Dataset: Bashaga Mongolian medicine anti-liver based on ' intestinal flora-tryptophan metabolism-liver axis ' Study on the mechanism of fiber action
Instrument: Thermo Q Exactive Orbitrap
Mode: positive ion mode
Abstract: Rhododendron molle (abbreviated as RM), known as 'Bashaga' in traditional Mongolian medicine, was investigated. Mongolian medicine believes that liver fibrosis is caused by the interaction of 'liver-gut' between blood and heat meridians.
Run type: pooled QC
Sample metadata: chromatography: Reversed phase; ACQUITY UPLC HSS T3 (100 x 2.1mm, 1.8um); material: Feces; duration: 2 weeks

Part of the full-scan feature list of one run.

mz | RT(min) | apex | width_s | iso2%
383.2578 | 4.02 | 2.5e5 | 11 | -
489.3574 | 4.02 | 2.3e5 | 24 | -
448.3143 | 4.02 | 2.0e5 | 19 | -
182.1179 | 4.06 | 1.9e6 | 6 | -
416.2466 | 4.06 | 9.9e5 | 11 | -
417.2636 | 4.06 | 7.2e5 | 13 | -
347.2428 | 4.06 | 5.8e5 | 9 | -
412.1970 | 4.06 | 4.5e5 | 9 | -
399.2530 | 4.06 | 4.4e5 | 21 | -
361.2374 | 4.06 | 3.8e5 | 24 | -
417.2253 | 4.06 | 3.2e5 | 19 | -
233.1175 | 4.06 | 3.2e5 | 13 | -
472.3500 | 4.06 | 3.0e5 | 11 | -
501.3204 | 4.06 | 2.7e5 | 26 | -
251.1281 | 4.06 | 2.6e5 | 9 | -
419.2789 | 4.06 | 2.5e5 | 22 | -
167.9988 | 4.06 | 2.0e5 | 30 | -
123.1172 | 4.06 | 1.9e5 | 30 | -
519.3323 | 4.06 | 1.7e5 | 15 | -
446.2986 | 4.06 | 1.6e5 | 21 | -
130.0654 | 4.10 | 2.2e6 | 9 | -
110.5220 | 4.10 | 1.1e6 | 9 | -
195.1383 | 4.10 | 9.7e5 | 11 | -
277.1436 | 4.10 | 8.8e5 | 11 | -
135.1171 | 4.10 | 7.4e5 | 11 | -
139.0755 | 4.10 | 1.8e5 | 17 | -
297.2426 | 4.13 | 2.0e6 | 9 | -
246.0585 | 4.13 | 1.9e6 | 7 | -
279.2320 | 4.13 | 1.7e6 | 11 | -
124.0873 | 4.13 | 1.7e6 | 13 | -
333.2636 | 4.13 | 1.0e6 | 7 | -
367.3323 | 4.13 | 9.7e5 | 9 | -
214.2532 | 4.13 | 6.6e5 | 9 | -
439.3573 | 4.13 | 6.5e5 | 11 | -
429.3690 | 4.13 | 4.1e5 | 7 | -
457.3679 | 4.13 | 3.9e5 | 13 | -
487.3421 | 4.13 | 3.3e5 | 37 | -
407.2059 | 4.13 | 2.3e5 | 11 | -
305.2113 | 4.13 | 1.8e5 | 28 | -
407.2947 | 4.13 | 1.7e5 | 28 | -
153.1276 | 4.13 | 1.7e5 | 17 | -
337.2007 | 4.13 | 1.7e5 | 19 | -
150.0916 | 4.17 | 1.1e6 | 9 | -
298.2743 | 4.17 | 5.4e5 | 9 | -
143.1069 | 4.17 | 1.8e5 | 20 | -
347.3059 | 4.20 | 1.0e6 | 9 | -
345.1337 | 4.20 | 3.0e5 | 9 | -
379.2467 | 4.20 | 2.7e5 | 22 | -
384.3951 | 4.20 | 1.8e5 | 9 | -
331.0814 | 4.24 | 2.1e6 | 9 | -
295.2270 | 4.24 | 1.7e6 | 13 | -
353.2305 | 4.24 | 1.5e6 | 11 | -
277.2164 | 4.24 | 1.3e6 | 56 | -
615.2333 | 4.24 | 3.8e5 | 13 | -
359.2696 | 4.24 | 3.0e5 | 17 | -
323.2217 | 4.24 | 2.6e5 | 17 | -
385.2738 | 4.24 | 2.4e5 | 30 | -
203.1797 | 4.24 | 1.6e5 | 26 | -
359.1855 | 4.28 | 1.3e6 | 11 | -
267.1957 | 4.28 | 1.1e6 | 11 | -
123.0444 | 4.28 | 7.0e5 | 9 | -
229.1437 | 4.28 | 4.9e5 | 11 | -
339.1705 | 4.28 | 4.5e5 | 6 | -
453.2999 | 4.28 | 4.3e5 | 15 | -
285.2062 | 4.28 | 3.9e5 | 9 | -
147.0442 | 4.28 | 2.4e5 | 13 | -
412.2363 | 4.28 | 1.9e5 | 13 | -
231.1746 | 4.28 | 1.7e5 | 11 | -
107.0860 | 4.28 | 1.5e5 | 24 | -
391.2845 | 4.31 | 2.1e6 | 9 | -
437.3016 | 4.31 | 1.6e6 | 11 | -
383.3270 | 4.31 | 1.3e6 | 11 | -
285.6645 | 4.31 | 1.2e6 | 9 | -
277.1436 | 4.31 | 1.2e6 | 9 | -
365.3165 | 4.31 | 1.0e6 | 13 | -
351.2532 | 4.31 | 1.0e6 | 11 | -
122.5475 | 4.31 | 1.0e6 | 20 | -
377.1963 | 4.31 | 8.8e5 | 9 | -
267.1593 | 4.31 | 8.6e5 | 11 | -
337.2525 | 4.31 | 8.2e5 | 9 | -
102.5361 | 4.31 | 6.4e5 | 20 | -
249.1486 | 4.31 | 4.6e5 | 13 | -
133.0650 | 4.31 | 4.3e5 | 13 | -
257.2265 | 4.31 | 4.2e5 | 11 | -
229.0398 | 4.31 | 3.6e5 | 9 | -
307.1908 | 4.31 | 3.4e5 | 17 | -
289.2162 | 4.31 | 3.3e5 | 20 | -
136.0759 | 4.31 | 2.8e5 | 11 | -
359.1490 | 4.31 | 2.8e5 | 9 | -
295.1525 | 4.31 | 2.6e5 | 9 | -
329.2113 | 4.31 | 2.3e5 | 22 | -
107.0497 | 4.31 | 2.2e5 | 11 | -
167.0130 | 4.35 | 1.7e6 | 11 | -
114.0918 | 4.35 | 1.7e6 | 24 | -
110.5222 | 4.35 | 1.6e6 | 17 | -
443.3159 | 4.35 | 1.2e6 | 15 | -
260.2586 | 4.35 | 1.2e6 | 9 | -
429.1182 | 4.35 | 1.1e6 | 9 | -
471.3107 | 4.35 | 9.2e5 | 15 | -
489.3211 | 4.35 | 8.1e5 | 22 | -
125.9866 | 4.35 | 7.7e5 | 24 | -
209.0809 | 4.35 | 6.7e5 | 11 | -
199.9756 | 4.35 | 4.1e5 | 28 | -
442.2799 | 4.35 | 3.6e5 | 15 | -
111.5412 | 4.35 | 3.4e5 | 24 | -
651.2410 | 4.35 | 3.3e5 | 11 | -
118.1231 | 4.35 | 3.2e5 | 17 | -
104.0308 | 4.35 | 2.8e5 | 15 | -
432.3197 | 4.35 | 2.7e5 | 47 | -
470.2758 | 4.35 | 2.3e5 | 19 | -
213.9831 | 4.35 | 2.0e5 | 24 | -
177.0548 | 4.38 | 2.2e6 | 9 | -
457.3315 | 4.38 | 1.3e6 | 20 | -
439.3202 | 4.38 | 1.3e6 | 9 | -
411.3260 | 4.38 | 9.7e5 | 13 | -
403.3533 | 4.38 | 9.4e5 | 6 | -
943.5259 | 4.38 | 8.9e5 | 6 | -
425.3051 | 4.38 | 8.6e5 | 13 | -
427.2672 | 4.38 | 7.1e5 | 9 | -
410.4107 | 4.38 | 4.7e5 | 11 | -
423.3622 | 4.38 | 3.9e5 | 9 | -
593.3337 | 4.38 | 3.9e5 | 13 | -
441.3735 | 4.38 | 3.8e5 | 6 | -
403.2844 | 4.38 | 3.7e5 | 11 | -
144.1385 | 4.38 | 3.7e5 | 9 | -
467.3158 | 4.38 | 2.2e5 | 22 | -
431.2790 | 4.38 | 2.0e5 | 35 | -
460.3141 | 4.38 | 2.0e5 | 13 | -
354.2640 | 4.38 | 1.9e5 | 22 | -
486.3290 | 4.38 | 1.8e5 | 9 | -
483.3105 | 4.38 | 1.5e5 | 28 | -
362.3266 | 4.42 | 2.3e6 | 9 | -
151.0756 | 4.42 | 6.2e5 | 13 | -
441.3367 | 4.42 | 6.1e5 | 26 | -
596.3527 | 4.42 | 3.2e5 | 26 | -
167.1433 | 4.46 | 2.1e6 | 13 | -
185.1539 | 4.46 | 1.9e6 | 7 | -
149.1327 | 4.46 | 1.1e6 | 11 | -
326.1053 | 4.46 | 8.5e5 | 9 | -
316.2850 | 4.46 | 7.5e5 | 11 | -
136.0218 | 4.46 | 5.9e5 | 15 | -
227.1643 | 4.46 | 3.0e5 | 7 | -
367.1318 | 4.46 | 2.8e5 | 9 | -
355.2461 | 4.49 | 2.1e6 | 20 | -
209.1538 | 4.49 | 1.1e6 | 11 | -
355.2956 | 4.49 | 1.1e6 | 9 | -
358.1685 | 4.49 | 8.5e5 | 7 | -
373.3061 | 4.49 | 6.5e5 | 11 | -
255.2108 | 4.49 | 5.7e5 | 11 | -
303.1705 | 4.49 | 5.2e5 | 9 | -
411.3582 | 4.49 | 5.1e5 | 9 | -
112.5200 | 4.49 | 3.9e5 | 9 | -
673.2906 | 4.49 | 3.5e5 | 9 | -
311.2369 | 4.49 | 3.5e5 | 11 | -
140.0820 | 4.49 | 3.1e5 | 15 | -
885.2420 | 4.49 | 2.7e5 | 13 | -
557.1657 | 4.49 | 2.5e5 | 7 | -
261.2215 | 4.49 | 2.4e5 | 15 | -
478.3379 | 4.49 | 2.1e5 | 13 | -
383.2770 | 4.49 | 1.7e5 | 30 | -
387.1821 | 4.49 | 1.5e5 | 15 | -
482.3304 | 4.53 | 1.6e6 | 11 | -
347.2582 | 4.53 | 7.1e5 | 15 | -
259.0967 | 4.53 | 6.4e5 | 11 | -
244.2636 | 4.53 | 4.5e5 | 9 | -
272.2585 | 4.53 | 3.8e5 | 11 | -
387.3583 | 4.57 | 2.3e6 | 9 | -
361.2850 | 4.57 | 1.7e6 | 11 | -
315.2531 | 4.57 | 9.9e5 | 15 | -
442.3017 | 4.57 | 9.5e5 | 13 | -
271.1154 | 4.57 | 9.0e5 | 9 | -
480.3147 | 4.57 | 8.3e5 | 9 | -
333.2637 | 4.57 | 7.1e5 | 13 | -
363.2167 | 4.57 | 4.3e5 | 11 | -
289.2528 | 4.57 | 3.3e5 | 9 | -
349.3217 | 4.57 | 3.1e5 | 9 | -
313.2165 | 4.57 | 2.0e5 | 7 | -
237.1851 | 4.57 | 2.0e5 | 15 | -
231.1592 | 4.57 | 1.9e5 | 9 | -
354.2501 | 4.57 | 1.9e5 | 11 | -
197.0811 | 4.57 | 1.8e5 | 9 | -
373.2739 | 4.60 | 2.4e6 | 11 | -
391.2844 | 4.60 | 2.3e6 | 9 | -
111.0396 | 4.60 | 2.2e6 | 9 | -
473.3266 | 4.60 | 1.6e6 | 11 | -
379.2957 | 4.60 | 1.3e6 | 9 | -
427.3211 | 4.60 | 6.9e5 | 11 | -
455.3158 | 4.60 | 5.3e5 | 11 | -
258.2429 | 4.60 | 5.2e5 | 11 | -
356.2667 | 4.60 | 3.9e5 | 15 | -
487.3050 | 4.60 | 3.0e5 | 11 | -
409.3102 | 4.60 | 2.6e5 | 18 | -
263.1643 | 4.60 | 1.7e5 | 18 | -
275.2007 | 4.64 | 5.8e5 | 18 | -
416.2464 | 4.64 | 2.1e5 | 9 | -
401.2320 | 4.64 | 1.5e5 | 18 | -
123.0794 | 4.68 | 1.3e6 | 22 | -
139.0745 | 4.68 | 6.6e5 | 13 | -
163.0391 | 4.68 | 6.2e5 | 13 | -
113.0714 | 4.68 | 4.9e5 | 15 | -
333.2425 | 4.71 | 4.6e5 | 9 | -
314.3053 | 4.71 | 3.6e5 | 9 | -
256.2635 | 4.71 | 2.2e5 | 9 | -
630.3325 | 4.71 | 2.0e5 | 15 | -
378.3116 | 4.75 | 1.3e6 | 7 | -
363.2530 | 4.75 | 1.1e6 | 13 | -
288.2899 | 4.75 | 1.1e6 | 9 | -
456.2806 | 4.75 | 1.0e6 | 9 | -
345.0871 | 4.75 | 9.6e5 | 7 | -
385.3425 | 4.75 | 6.2e5 | 7 | -
269.2113 | 4.75 | 5.8e5 | 9 | -
345.2426 | 4.75 | 4.8e5 | 9 | -
251.1643 | 4.75 | 4.7e5 | 11 | -
461.2360 | 4.75 | 4.7e5 | 9 | -
251.2006 | 4.75 | 4.7e5 | 11 | -
722.3722 | 4.75 | 3.8e5 | 7 | -
309.2052 | 4.75 | 3.7e5 | 11 | -
383.3269 | 4.75 | 3.7e5 | 11 | -
199.9756 | 4.75 | 3.3e5 | 48 | -
389.1958 | 4.75 | 3.2e5 | 9 | -
464.2834 | 4.75 | 3.1e5 | 9 | -
293.1861 | 4.75 | 3.0e5 | 9 | -
460.3275 | 4.75 | 2.7e5 | 13 | -
130.0654 | 4.75 | 2.2e5 | 9 | -
439.2541 | 4.75 | 2.1e5 | 9 | -
544.3695 | 4.75 | 1.8e5 | 7 | -
327.2318 | 4.75 | 1.8e5 | 9 | -
339.3007 | 4.75 | 1.8e5 | 9 | -
167.9988 | 4.75 | 1.7e5 | 37 | -
500.3222 | 4.75 | 1.5e5 | 11 | -
387.2531 | 4.79 | 1.2e6 | 11 | -
165.0913 | 4.79 | 7.9e5 | 9 | -
405.2637 | 4.79 | 7.3e5 | 11 | -
354.1913 | 4.79 | 4.9e5 | 9 | -
112.5200 | 4.79 | 3.3e5 | 26 | -
401.2686 | 4.79 | 2.6e5 | 13 | -
482.3305 | 4.82 | 1.8e6 | 11 | -
480.3532 | 4.82 | 6.5e5 | 11 | -
464.3200 | 4.82 | 2.9e5 | 20 | -
398.2300 | 4.82 | 2.4e5 | 9 | -
122.0604 | 4.82 | 2.1e5 | 161 | -
384.2898 | 4.82 | 2.0e5 | 9 | -
316.2848 | 4.86 | 1.6e6 | 13 | -
423.2745 | 4.86 | 6.6e5 | 9 | -
313.2374 | 4.90 | 1.9e6 | 11 | -
445.3049 | 4.90 | 1.8e6 | 11 | -
353.2303 | 4.90 | 1.8e6 | 18 | -
439.3210 | 4.90 | 1.6e6 | 18 | -
295.2270 | 4.90 | 1.5e6 | 20 | -
413.3740 | 4.90 | 1.2e6 | 9 | -
228.1960 | 4.90 | 1.1e6 | 11 | -
309.2790 | 4.90 | 1.0e6 | 13 | -
475.3423 | 4.90 | 7.6e5 | 13 | -
382.3317 | 4.90 | 6.2e5 | 9 | -
323.2583 | 4.90 | 4.8e5 | 24 | -
593.3332 | 4.90 | 4.3e5 | 13 | -
421.3100 | 4.90 | 4.1e5 | 20 | -
223.0966 | 4.90 | 3.1e5 | 7 | -
381.2618 | 4.90 | 3.0e5 | 9 | -
341.2689 | 4.90 | 2.4e5 | 11 | -
121.0288 | 4.90 | 2.3e5 | 68 | -
393.3148 | 4.90 | 2.2e5 | 20 | -
193.1590 | 4.90 | 2.0e5 | 20 | -
410.3266 | 4.90 | 1.8e5 | 15 | -
231.1383 | 4.90 | 1.8e5 | 11 | -
232.1334 | 4.93 | 2.3e5 | 11 | -
256.3000 | 4.97 | 1.0e6 | 11 | -
426.3450 | 4.97 | 2.7e5 | 18 | -
500.3433 | 5.01 | 2.1e6 | 11 | -
363.3007 | 5.01 | 1.7e6 | 11 | -
381.3118 | 5.01 | 7.1e5 | 11 | -
433.3316 | 5.01 | 6.0e5 | 11 | -
385.2376 | 5.01 | 3.9e5 | 18 | -
505.2987 | 5.01 | 3.2e5 | 9 | -
489.3580 | 5.01 | 3.1e5 | 11 | -
407.3308 | 5.01 | 2.7e5 | 15 | -
296.2303 | 5.01 | 2.6e5 | 15 | -
483.3160 | 5.01 | 2.0e5 | 13 | -
207.1746 | 5.01 | 1.7e5 | 37 | -
515.3349 | 5.01 | 1.6e5 | 13 | -
298.2743 | 5.04 | 2.2e6 | 15 | -
280.2637 | 5.04 | 2.2e6 | 11 | -
485.3257 | 5.04 | 3.9e5 | 24 | -
409.2569 | 5.04 | 3.4e5 | 26 | -
600.2861 | 5.04 | 1.5e5 | 13 | -
412.2545 | 5.08 | 2.3e6 | 11 | -
295.1907 | 5.08 | 1.7e6 | 7 | -
412.2332 | 5.08 | 1.0e6 | 22 | -
404.3274 | 5.08 | 8.3e5 | 11 | -
272.2586 | 5.08 | 8.1e5 | 9 | -
688.3747 | 5.08 | 5.7e5 | 11 | -
292.2636 | 5.08 | 5.3e5 | 7 | -
200.2278 | 5.08 | 4.0e5 | 66 | -
653.2566 | 5.08 | 4.0e5 | 11 | -
412.2909 | 5.08 | 3.3e5 | 9 | -
693.3300 | 5.08 | 3.1e5 | 13 | -
195.1020 | 5.08 | 2.9e5 | 11 | -
385.2739 | 5.08 | 2.2e5 | 33 | -
327.2896 | 5.08 | 2.1e5 | 9 | -
351.2532 | 5.08 | 1.8e5 | 22 | -
403.2842 | 5.08 | 1.8e5 | 9 | -
444.3555 | 5.08 | 1.7e5 | 26 | -
307.2271 | 5.08 | 1.6e5 | 9 | -
324.2018 | 5.12 | 1.3e6 | 11 | -
310.2742 | 5.12 | 1.2e6 | 9 | -
329.1573 | 5.12 | 6.4e5 | 11 | -
307.1752 | 5.12 | 2.6e5 | 11 | -
223.1331 | 5.15 | 6.9e5 | 9 | -
407.2796 | 5.15 | 6.4e5 | 11 | -
514.3225 | 5.19 | 2.1e6 | 11 | -
455.3523 | 5.19 | 1.4e6 | 13 | -
423.3625 | 5.19 | 1.3e6 | 9 | -
459.2839 | 5.19 | 1.2e6 | 9 | 11
412.2462 | 5.19 | 1.1e6 | 13 | -
277.1800 | 5.19 | 1.0e6 | 15 | -
473.3633 | 5.19 | 1.0e6 | 24 | -
519.2777 | 5.19 | 8.2e5 | 11 | -
437.3018 | 5.19 | 7.8e5 | 9 | -
437.3409 | 5.19 | 7.5e5 | 17 | -
286.3105 | 5.19 | 7.4e5 | 9 | -
598.3375 | 5.19 | 7.2e5 | 11 | -
419.2908 | 5.19 | 4.5e5 | 11 | -
184.0032 | 5.19 | 4.2e5 | 17 | -
584.3276 | 5.19 | 4.1e5 | 20 | -
473.2897 | 5.19 | 3.9e5 | 15 | -
447.3107 | 5.19 | 3.6e5 | 15 | -
419.3287 | 5.19 | 3.1e5 | 15 | -
451.3182 | 5.19 | 2.8e5 | 13 | -
164.0671 | 5.19 | 2.6e5 | 59 | -
213.9831 | 5.19 | 2.5e5 | 42 | -
407.2415 | 5.19 | 2.2e5 | 33 | -
220.1545 | 5.19 | 2.0e5 | 63 | -
167.0130 | 5.23 | 1.5e6 | 33 | -
151.0354 | 5.23 | 3.3e5 | 24 | -
148.1334 | 5.23 | 3.0e5 | 50 | -
112.5201 | 5.23 | 2.8e5 | 20 | -
403.2476 | 5.23 | 2.2e5 | 9 | -
224.0117 | 5.23 | 2.1e5 | 81 | -
175.1484 | 5.26 | 1.9e6 | 11 | -
247.1695 | 5.26 | 1.9e6 | 9 | -
426.2334 | 5.26 | 1.7e6 | 9 | -
321.2579 | 5.26 | 1.7e6 | 11 | -
243.2109 | 5.26 | 1.7e6 | 11 | -
135.1171 | 5.26 | 1.7e6 | 11 | -
389.2688 | 5.26 | 1.5e6 | 11 | -
258.2794 | 5.26 | 1.4e6 | 9 | -
207.1382 | 5.26 | 1.4e6 | 11 | -
235.1694 | 5.26 | 1.3e6 | 13 | -
488.2457 | 5.26 | 1.2e6 | 9 | -
189.1640 | 5.26 | 1.2e6 | 11 | -
118.0655 | 5.26 | 1.2e6 | 13 | -
215.1796 | 5.26 | 1.1e6 | 11 | -
447.2195 | 5.26 | 1.0e6 | 9 | -
147.1170 | 5.26 | 1.0e6 | 11 | -
149.1327 | 5.26 | 9.9e5 | 11 | -
133.1014 | 5.26 | 9.7e5 | 11 | -
203.1796 | 5.26 | 9.7e5 | 11 | -
229.1952 | 5.26 | 9.6e5 | 9 | -
289.2164 | 5.26 | 9.2e5 | 11 | -
195.1383 | 5.26 | 8.9e5 | 11 | -
475.3406 | 5.26 | 8.6e5 | 9 | -
490.2464 | 5.26 | 8.3e5 | 9 | -
390.3582 | 5.26 | 7.9e5 | 9 | -
201.1640 | 5.26 | 7.8e5 | 11 | -
181.1225 | 5.26 | 7.7e5 | 11 | -
233.1538 | 5.26 | 7.4e5 | 11 | -
203.1432 | 5.26 | 7.3e5 | 9 | -
138.9955 | 5.26 | 7.1e5 | 26 | -
119.0859 | 5.26 | 6.9e5 | 9 | -
261.1851 | 5.26 | 6.6e5 | 11 | -
464.3586 | 5.26 | 6.5e5 | 11 | -
125.9866 | 5.26 | 6.3e5 | 33 | -
487.3046 | 5.26 | 5.9e5 | 9 | -
529.3503 | 5.26 | 5.5e5 | 11 | -
441.3369 | 5.26 | 5.5e5 | 24 | -
141.9588 | 5.26 | 5.4e5 | 50 | -
257.2264 | 5.26 | 5.4e5 | 15 | -
499.3037 | 5.26 | 5.0e5 | 13 | -
445.2949 | 5.26 | 4.9e5 | 22 | -
159.1171 | 5.26 | 4.8e5 | 17 | -
489.3205 | 5.26 | 4.6e5 | 13 | -
185.1327 | 5.26 | 4.5e5 | 11 | -
413.3050 | 5.26 | 4.5e5 | 35 | -
501.3199 | 5.26 | 4.3e5 | 15 | -
547.3621 | 5.26 | 4.3e5 | 15 | -
531.3662 | 5.26 | 4.2e5 | 28 | -
105.0705 | 5.26 | 4.2e5 | 15 | -
533.3454 | 5.26 | 4.2e5 | 17 | -
249.1850 | 5.26 | 4.0e5 | 28 | -
417.3365 | 5.26 | 3.9e5 | 13 | -
327.2687 | 5.26 | 3.7e5 | 11 | -
394.2956 | 5.26 | 3.7e5 | 9 | -
301.2160 | 5.26 | 3.7e5 | 15 | -
545.3447 | 5.26 | 3.6e5 | 17 | -
270.2794 | 5.26 | 3.6e5 | 13 | -
517.3510 | 5.26 | 3.5e5 | 13 | -
145.1014 | 5.26 | 3.5e5 | 11 | -
531.3299 | 5.26 | 3.5e5 | 17 | -
109.1017 | 5.26 | 3.3e5 | 22 | -
173.1328 | 5.26 | 3.2e5 | 20 | -
